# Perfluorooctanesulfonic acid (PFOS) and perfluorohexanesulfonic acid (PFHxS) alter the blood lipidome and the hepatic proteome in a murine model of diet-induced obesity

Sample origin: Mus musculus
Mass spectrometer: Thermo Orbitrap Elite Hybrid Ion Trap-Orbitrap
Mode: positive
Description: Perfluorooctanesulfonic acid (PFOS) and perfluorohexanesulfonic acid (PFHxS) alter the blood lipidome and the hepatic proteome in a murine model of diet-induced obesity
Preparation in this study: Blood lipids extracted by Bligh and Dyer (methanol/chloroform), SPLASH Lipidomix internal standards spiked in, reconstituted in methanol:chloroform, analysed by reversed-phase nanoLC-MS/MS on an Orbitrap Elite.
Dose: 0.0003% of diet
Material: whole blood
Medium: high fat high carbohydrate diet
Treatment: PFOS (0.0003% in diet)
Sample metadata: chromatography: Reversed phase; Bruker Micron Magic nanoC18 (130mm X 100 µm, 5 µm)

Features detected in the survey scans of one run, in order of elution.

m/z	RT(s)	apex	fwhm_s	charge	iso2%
1148.326	1695	1.1e3	23	-	-
1038.271	1697	3.0e3	23	-	-
1186.307	1697	2.9e3	19	-	-
1037.270	1697	2.8e3	23	-	-
1073.307	1697	2.4e3	23	-	-
1188.306	1697	1.7e3	19	-	-
1259.327	1697	1.6e3	25	1	77
1222.345	1697	1.6e3	11	-	-
1075.306	1697	1.5e3	21	-	-
1113.288	1697	1.4e3	24	-	-
760.201	1697	1.2e3	20	-	-
375.214	1697	1.1e3	108	-	-
1297.362	1697	1.1e3	24	-	-
965.251	1697	9.5e2	20	-	-
964.252	1697	8.4e2	26	-	-
415.052	1702	2.3e3	88	-	-
395.240	1702	1.9e3	101	-	-
488.092	1702	1.1e3	42	-	-
1295.365	1702	1.1e3	28	-	-
449.121	1702	1.1e3	143	-	-
559.131	1703	5.6e3	15	1	29
1074.306	1703	2.7e3	13	-	-
850.251	1703	2.5e3	16	1	58
1072.307	1703	2.5e3	13	-	-
1147.326	1703	1.5e3	23	-	-
633.150	1703	1.3e3	23	-	-
1223.344	1703	1.2e3	26	-	-
1041.268	1703	1.1e3	20	-	-
1076.305	1703	1.0e3	13	-	-
358.070	1703	9.9e2	134	-	-
1146.327	1703	8.8e2	26	-	-
1039.269	1705	2.2e3	23	-	-
554.176	1705	2.2e3	20	-	-
387.235	1705	1.2e3	25	-	-
889.233	1705	9.4e2	41	1	-
448.099	1705	8.7e2	68	-	-
556.173	1705	8.7e2	36	-	-
428.891	1707	7.5e3	10	-	-
434.882	1707	6.3e3	7	-	-
452.870	1707	5.1e3	7	-	-
